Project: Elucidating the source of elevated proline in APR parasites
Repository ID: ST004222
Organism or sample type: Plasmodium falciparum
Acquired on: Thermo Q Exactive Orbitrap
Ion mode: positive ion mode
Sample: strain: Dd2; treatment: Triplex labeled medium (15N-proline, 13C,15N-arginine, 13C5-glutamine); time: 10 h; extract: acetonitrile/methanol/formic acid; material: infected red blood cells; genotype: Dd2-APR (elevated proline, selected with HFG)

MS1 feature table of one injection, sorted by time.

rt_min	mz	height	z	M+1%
7.57	350.907	2.7e5	-	-
7.57	334.933	2.5e5	-	-
7.57	345.890	2.3e5	-	-
7.57	446.762	2.0e5	-	-
7.57	312.827	1.6e5	-	-
7.57	402.878	1.2e5	-	-
7.57	261.928	7.5e5	1	7
7.57	195.978	6.4e5	1	6
7.57	250.971	4.6e5	-	-
7.57	245.954	4.0e5	1	9
7.57	329.916	2.4e5	-	-
7.57	552.263	2.0e5	1	27
7.57	381.887	1.4e5	-	-
7.58	213.015	4.8e5	-	-
7.58	149.064	2.2e5	-	-
7.58	268.943	1.5e5	-	-
7.58	230.987	1.5e5	-	-
7.58	397.861	1.2e5	-	-
7.58	102.055	5.5e5	1	8
7.58	207.999	4.7e5	1	7
7.58	84.044	4.0e5	-	-
7.58	88.058	3.5e5	-	-
7.58	120.066	1.5e5	-	-
7.58	152.074	1.3e5	-	-
7.59	106.069	5.4e5	-	-
7.59	480.346	2.4e5	1	21
7.59	602.263	1.6e5	1	34
7.60	77.038	2.7e5	-	-
7.62	525.375	1.3e5	-	-
7.62	564.328	1.1e5	1	33
7.62	181.962	6.2e5	-	-
7.62	215.139	3.1e5	-	-
7.62	646.289	1.5e5	1	30
7.63	538.247	1.5e5	1	22
7.63	558.297	1.2e5	1	32
7.63	524.372	3.5e5	-	-
7.64	106.050	2.3e5	-	-
7.64	188.069	6.9e5	1	6
7.64	504.286	3.1e5	1	26
7.66	172.095	3.4e5	-	-
7.66	100.050	1.2e5	-	-
7.67	466.330	2.2e5	1	25
7.67	100.102	1.4e5	-	-
7.68	452.770	1.2e5	-	-
7.68	550.748	1.2e5	-	-
7.68	74.096	3.4e5	1	6
7.69	255.098	7.1e5	-	-
7.70	414.814	3.2e5	-	-
7.70	130.159	1.7e5	-	-
7.70	436.797	1.2e5	-	-
7.71	77.038	3.0e5	-	-
7.71	198.178	1.2e5	-	-
7.73	510.393	2.0e5	1	32
7.73	294.038	1.5e5	-	-
7.73	470.132	1.4e5	-	-
7.73	214.008	1.2e5	-	-
7.73	166.108	1.2e5	-	-
7.74	534.774	1.9e5	-	-
7.74	496.340	2.3e5	1	32
7.75	278.881	5.3e5	-	-
7.75	266.152	2.5e5	-	-
7.75	260.871	1.4e5	-	-
7.76	398.840	4.9e5	-	-
7.76	300.863	2.4e5	-	-
7.76	518.800	2.2e5	-	-
7.76	654.732	1.2e5	-	-
7.77	90.055	3.8e5	-	-
7.77	84.911	1.8e5	-	-
7.77	282.147	1.3e5	-	-
7.79	420.823	1.4e5	-	-
7.79	124.938	1.3e5	-	-
7.79	382.866	4.8e5	-	-
7.79	508.377	1.8e5	-	-
7.80	262.907	7.2e5	-	-
7.80	284.889	2.1e5	-	-
7.80	638.758	1.2e5	-	-
7.80	502.825	1.8e5	-	-
7.80	244.897	1.3e5	-	-
7.81	90.091	4.0e5	-	-
7.81	233.036	2.5e5	-	-
7.81	250.178	1.1e5	-	-
7.81	77.038	3.2e5	-	-
7.81	124.040	1.8e5	-	-
7.81	100.087	1.1e5	-	-
7.82	370.053	2.0e5	1	13
7.82	120.102	1.7e5	-	-
7.83	283.144	3.4e5	-	-
7.83	276.944	1.2e5	-	-
7.84	352.055	2.3e5	-	-
7.84	195.080	1.6e5	-	-
7.84	99.091	1.3e5	-	-
7.84	327.130	3.2e5	-	-
7.84	419.003	1.9e5	-	-
7.84	214.171	1.3e5	-	-
7.85	335.090	3.2e5	-	-
7.85	522.988	1.7e5	-	-
7.85	297.160	1.6e5	-	-
7.85	323.010	1.1e5	-	-
7.85	179.049	3.4e5	-	-
7.86	346.047	3.5e5	-	-
7.86	315.018	1.5e5	-	-
7.86	568.173	2.8e5	1	20
7.86	551.207	1.7e5	-	-
7.87	482.361	5.0e5	1	36
7.87	546.191	4.8e5	1	43
7.87	77.038	3.5e5	-	-
7.87	310.087	2.0e5	-	-
7.87	300.048	1.5e5	-	-
7.87	523.166	1.4e5	-	-
7.87	284.164	1.4e5	-	-
7.87	99.091	5.6e5	-	-
7.87	88.075	3.9e5	-	-
7.87	522.172	2.9e5	-	-
7.87	87.055	2.2e5	-	-
7.87	559.125	1.7e5	-	-
7.87	636.336	1.5e5	-	-
7.87	499.476	1.3e5	-	-
7.88	753.260	4.8e5	1	32
7.88	537.143	4.3e5	-	-
7.88	314.175	2.0e5	-	-
7.88	259.053	1.7e5	-	-
7.88	274.837	1.6e5	-	-
7.88	301.041	1.6e5	-	-
7.88	482.304	1.4e5	-	-
7.88	498.895	1.3e5	-	-
7.88	242.099	1.3e5	-	-
7.88	81.918	1.2e5	-	-
7.88	371.160	2.3e5	-	-
7.88	160.023	2.1e5	-	-
7.88	214.007	1.4e5	-	-
7.88	586.170	3.3e5	-	-
7.88	119.299	2.8e5	-	-
7.88	281.056	2.0e5	-	-
7.88	279.099	1.8e5	-	-
7.88	124.795	1.8e5	-	-
7.89	502.185	5.2e5	-	-
7.89	715.304	4.9e5	1	33
7.89	612.255	4.5e5	1	32
7.89	280.063	4.0e5	-	-
7.89	740.286	4.0e5	1	42
7.89	262.086	3.4e5	-	-
7.89	134.045	3.4e5	-	-
7.89	81.919	3.3e5	-	-
7.89	264.088	3.3e5	-	-
7.89	477.475	2.6e5	-	-
7.89	152.037	2.4e5	-	-
7.89	134.118	2.3e5	-	-
7.89	285.066	2.1e5	-	-
7.89	155.043	2.0e5	-	-
7.89	472.179	1.4e5	-	-
7.89	99.091	6.3e5	-	-
7.89	302.115	5.7e5	-	-
7.89	374.156	4.2e5	-	-
7.89	157.134	3.6e5	-	-
7.89	131.118	3.5e5	-	-
7.89	482.312	1.4e5	-	-
7.89	224.201	1.4e5	-	-
7.89	279.316	1.2e5	-	-
7.90	759.268	6.7e5	1	42
7.90	240.910	5.8e5	-	-
7.90	237.091	1.3e5	-	-
7.90	106.086	1.5e5	-	-
7.91	543.151	4.1e5	-	-
7.91	116.034	2.4e5	-	-
7.91	88.039	1.8e5	-	-
7.91	214.010	1.1e5	-	-
7.91	77.038	3.3e5	-	-
7.92	214.171	1.5e5	-	-
7.92	198.176	1.4e5	-	-
7.92	284.074	2.7e5	-	-
7.92	277.078	2.0e5	-	-
7.92	100.102	1.6e5	-	-
7.92	113.107	1.1e5	-	-
7.92	663.110	1.2e5	-	-
7.93	468.346	1.6e5	-	-
7.93	146.081	1.4e5	-	-
7.93	214.008	1.2e5	-	-
7.94	261.201	1.6e5	-	-
7.94	277.186	1.5e5	-	-
7.94	538.962	1.3e5	-	-
7.94	403.030	4.5e5	-	-
7.94	83.060	2.8e5	-	-
7.94	522.989	2.2e5	-	-
7.95	84.081	6.4e5	1	9
7.95	99.091	2.5e5	-	-
7.95	174.051	1.3e5	-	-
7.95	177.025	1.1e5	-	-
7.95	240.914	2.1e5	-	-
7.96	382.380	1.3e5	-	-
7.96	343.161	1.6e5	-	-
7.96	198.259	1.1e5	-	-
7.97	134.063	1.4e5	-	-
7.97	298.155	1.1e5	-	-
7.98	99.092	3.2e5	-	-
7.98	232.155	1.5e5	-	-
7.98	88.076	2.0e5	-	-
7.99	200.128	1.4e5	-	-
7.99	117.068	3.5e5	-	-
7.99	230.114	2.5e5	-	-
7.99	302.135	2.1e5	-	-
